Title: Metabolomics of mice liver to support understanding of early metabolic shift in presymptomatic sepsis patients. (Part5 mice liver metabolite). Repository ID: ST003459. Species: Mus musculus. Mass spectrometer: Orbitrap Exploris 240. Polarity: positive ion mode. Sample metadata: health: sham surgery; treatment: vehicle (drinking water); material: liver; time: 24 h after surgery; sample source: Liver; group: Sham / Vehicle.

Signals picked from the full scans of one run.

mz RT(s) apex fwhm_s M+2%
627.175 306 9.3e5 3 11
205.053 306 3.1e5 3 -
315.089 306 2.4e5 3 -
269.113 306 1.8e5 3 -
681.094 306 1.2e5 3 -
411.235 306 3.5e5 3 -
284.099 306 2.8e5 3 -
199.180 306 2.6e5 22 -
145.050 306 9.6e4 3 -
306.081 306 8.0e4 3 -
189.123 307 6.9e5 3 -
152.057 307 2.3e5 4 -
302.135 307 1.5e5 3 -
284.124 307 1.5e5 3 -
331.234 307 1.2e5 4 -
246.206 307 8.5e4 3 -
299.705 307 7.8e4 4 -
86.096 308 7.8e5 3 -
401.214 308 3.6e5 3 -
271.075 308 1.4e5 4 -
89.060 309 6.0e5 11 -
347.229 309 4.2e5 3 -
320.170 309 2.6e5 3 -
246.145 309 2.5e5 2 -
593.194 309 1.8e5 3 -
332.170 309 1.7e5 3 -
173.078 309 1.5e5 4 -
133.086 309 1.2e5 11 -
348.070 309 1.1e5 3 -
168.123 309 1.1e5 9 -
496.927 309 9.1e4 4 -
409.219 309 8.6e4 3 -
187.144 309 8.3e4 3 -
241.118 309 3.4e5 3 -
258.145 309 2.4e5 3 -
280.129 309 2.1e5 3 -
296.124 309 1.3e5 3 -
346.091 310 2.2e5 3 -
265.182 310 1.0e5 3 -
330.201 310 9.3e4 3 -
292.169 311 2.8e5 3 -
90.055 311 2.4e5 3 -
114.055 311 1.3e5 4 -
275.075 311 1.1e6 3 -
166.050 311 5.3e5 3 -
487.299 311 4.9e5 3 -
243.183 311 3.4e5 3 -
253.118 311 3.4e5 3 -
271.092 311 3.1e5 3 -
291.049 311 3.0e5 3 -
236.128 311 2.9e5 9 -
159.028 311 1.6e5 3 -
253.093 311 1.5e5 3 -
485.359 311 1.4e5 2 -
499.288 311 1.3e5 3 -
276.144 311 1.2e5 4 -
332.042 311 1.1e5 3 -
293.075 311 8.6e4 3 -
99.044 312 2.6e5 3 -
400.201 312 1.9e5 2 -
359.240 313 4.7e5 3 -
254.161 313 8.8e4 4 -
539.941 313 8.2e4 4 -
388.219 313 8.0e4 3 -
310.140 313 8.3e5 4 -
69.045 313 5.2e5 18 -
244.191 313 2.8e5 3 -
556.309 313 1.3e5 3 -
292.129 313 1.2e5 3 -
293.113 313 1.0e5 4 -
117.959 314 8.6e5 36 -
86.096 314 5.0e5 4 -
447.136 314 2.7e5 3 -
264.873 314 1.7e5 26 -
153.041 314 9.0e4 3 -
72.081 315 6.5e5 3 -
549.617 315 5.3e5 3 -
211.105 315 4.0e5 3 -
823.921 315 1.1e5 3 -
118.086 316 9.8e5 26 -
152.057 316 4.9e5 4 -
283.129 316 1.9e5 3 -
268.104 316 1.2e5 4 -
120.066 316 7.8e4 4 -
219.134 316 5.4e5 3 -
260.161 316 3.3e5 3 -
165.031 316 2.7e5 8 -
282.142 316 1.8e5 3 -
171.113 316 1.2e5 3 -
215.093 316 9.8e4 144 -
415.719 316 8.9e4 3 -
413.138 317 7.7e5 4 -
245.100 317 4.3e5 22 -
260.197 317 3.2e5 2 -
131.070 317 1.0e5 9 -
540.179 317 1.0e5 3 -
283.176 317 8.3e4 4 -
578.628 318 4.8e5 3 -
359.240 318 3.1e5 4 -
240.102 318 2.8e5 3 -
235.111 319 7.8e5 3 -
132.102 319 6.9e5 3 -
392.203 319 8.5e4 3 -
463.625 319 8.0e4 3 -
320.175 319 3.5e5 3 -
488.283 319 1.1e5 3 -
402.246 319 1.1e5 3 -
367.150 319 1.0e5 3 -
245.150 319 9.2e4 3 -
209.092 319 9.2e4 3 -
132.958 320 1.0e6 65 -
192.138 320 8.7e5 4 -
501.230 320 5.2e5 3 -
302.196 320 3.8e5 3 -
385.008 320 1.7e5 3 -
115.039 320 1.4e5 3 -
262.165 320 1.0e5 3 -
110.035 320 9.6e4 3 -
122.096 320 8.9e4 8 -
133.050 321 6.8e5 3 -
154.025 321 2.9e5 3 -
136.014 321 2.8e5 3 -
346.091 321 2.3e5 2 -
154.038 321 2.2e5 3 -
297.108 321 1.9e5 3 -
329.120 321 1.6e5 3 -
316.125 321 1.3e5 3 -
362.086 321 9.3e4 3 -
294.145 321 7.9e5 3 -
201.123 321 4.7e5 3 -
235.658 321 3.6e5 3 -
279.134 321 2.8e5 3 -
432.224 321 1.9e5 3 -
350.219 321 1.5e5 3 -
311.124 321 1.3e5 3 -
293.113 321 1.0e5 3 -
362.211 322 6.5e5 3 -
352.198 322 5.7e5 3 -
441.251 322 1.5e5 2 -
416.262 322 1.2e5 3 -
303.145 323 6.8e5 3 -
373.219 323 6.6e5 3 -
250.144 323 2.9e5 6 -
276.180 323 1.2e5 3 -
591.655 323 1.2e5 3 -
332.170 323 8.6e5 4 -
294.181 323 5.7e5 4 -
150.055 323 1.8e5 3 -
276.108 323 1.6e5 9 -
230.139 323 1.6e5 3 -
101.060 323 9.1e4 10 -
375.235 324 3.4e5 3 -
376.197 324 8.6e4 3 -
485.359 325 6.9e5 3 -
407.229 325 2.9e5 6 -
411.745 325 1.8e5 3 -
267.134 326 8.5e5 4 -
144.066 326 2.8e5 4 -
76.039 326 1.9e5 4 -
146.081 326 1.8e5 4 -
278.117 326 1.0e5 3 -
167.082 326 4.2e5 3 -
235.111 326 1.9e5 3 -
371.193 326 9.0e4 4 -
147.047 327 9.5e5 3 -
104.053 327 9.0e5 3 -
252.109 327 5.9e5 5 -
69.045 327 5.1e5 21 -
494.746 327 4.5e5 6 -
391.201 327 3.1e5 3 -
334.186 327 2.8e5 3 -
318.202 327 2.4e5 3 -
430.225 327 2.3e5 4 -
241.118 327 2.2e5 3 -
116.071 327 2.1e5 33 -
136.062 327 1.7e5 6 -
298.115 327 1.2e5 3 -
288.203 328 4.6e5 3 -
281.113 328 2.5e5 3 -
138.128 328 1.2e5 5 -
144.138 328 9.6e4 3 -
361.198 328 1.9e5 3 -
247.129 328 8.5e4 3 -
239.149 329 2.5e5 3 -
501.253 329 1.9e5 3 -
256.175 329 1.6e5 4 -
376.197 329 8.1e4 3 -
252.159 330 7.5e5 6 -
332.170 330 5.2e5 3 -
155.082 330 9.8e4 2 -
341.182 330 9.5e4 3 -
355.197 330 8.6e4 3 -
267.097 330 6.0e5 3 -
288.192 330 2.3e5 3 -
120.044 330 2.1e5 3 -
432.224 330 1.4e5 3 -
279.137 330 1.0e5 5 -
199.144 330 9.1e4 2 -
310.140 330 8.0e4 4 -
274.061 331 9.1e5 3 13
